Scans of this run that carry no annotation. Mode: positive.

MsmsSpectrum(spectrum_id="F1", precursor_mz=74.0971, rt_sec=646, mz_values=[74.097,56.050,57.034,57.071], intensity_values=[100,37,2,1])

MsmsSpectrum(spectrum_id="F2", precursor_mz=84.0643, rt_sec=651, mz_values=[57.054,84.064,56.050,67.055,67.030], intensity_values=[100,81,55,5,5])

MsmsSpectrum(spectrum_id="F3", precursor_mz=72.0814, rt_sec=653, mz_values=[72.081,55.055,57.058,55.019,56.050,70.066,54.035,53.039], intensity_values=[100,28,11,5,2,1,1,1])

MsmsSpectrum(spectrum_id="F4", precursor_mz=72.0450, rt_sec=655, mz_values=[55.055,57.058,72.045,55.019,56.050,70.066,53.039,54.035], intensity_values=[100,42,41,20,8,6,4,4])

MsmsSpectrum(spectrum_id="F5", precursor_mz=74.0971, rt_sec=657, mz_values=[74.097,56.050,57.034,57.071], intensity_values=[100,37,3,2])

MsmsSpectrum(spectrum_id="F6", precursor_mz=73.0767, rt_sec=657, mz_values=[73.077,56.050,71.016], intensity_values=[100,80,2])

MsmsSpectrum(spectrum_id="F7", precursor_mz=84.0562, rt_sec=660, mz_values=[57.054,84.056,56.050,67.030,67.055], intensity_values=[100,86,57,5,5])

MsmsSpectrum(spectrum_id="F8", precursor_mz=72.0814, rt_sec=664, mz_values=[72.081,55.055,57.058,55.019,56.050,70.066,53.039,54.035], intensity_values=[100,27,11,6,2,1,1,1])

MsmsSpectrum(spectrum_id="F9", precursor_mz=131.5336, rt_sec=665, mz_values=[86.097,69.071,105.045,91.029], intensity_values=[100,6,6,3])

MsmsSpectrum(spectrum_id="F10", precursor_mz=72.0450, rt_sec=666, mz_values=[55.055,57.058,72.045,55.019,56.050,70.066,53.039,54.035], intensity_values=[100,39,36,21,6,5,4,2])

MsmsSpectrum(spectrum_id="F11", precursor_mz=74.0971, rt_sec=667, mz_values=[74.097,56.050,57.034,57.071], intensity_values=[100,31,2,1])

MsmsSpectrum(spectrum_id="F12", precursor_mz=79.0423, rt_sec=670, mz_values=[52.019,79.042], intensity_values=[100,12])

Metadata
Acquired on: Q Exactive Plus
Study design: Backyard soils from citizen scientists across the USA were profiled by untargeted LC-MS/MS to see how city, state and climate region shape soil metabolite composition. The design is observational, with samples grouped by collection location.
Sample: material: backyard soil; method: C18 reverse phase, positive mode, Q Exactive Plus; extract: methanol/dichloromethane/ethyl acetate/acetonitrile 1:1:1:1; setting: city: Blue Springs; state: MO
Project: Universtiy of Oklahoma USA soils 2019
Keywords: soil, citizen science
Accession: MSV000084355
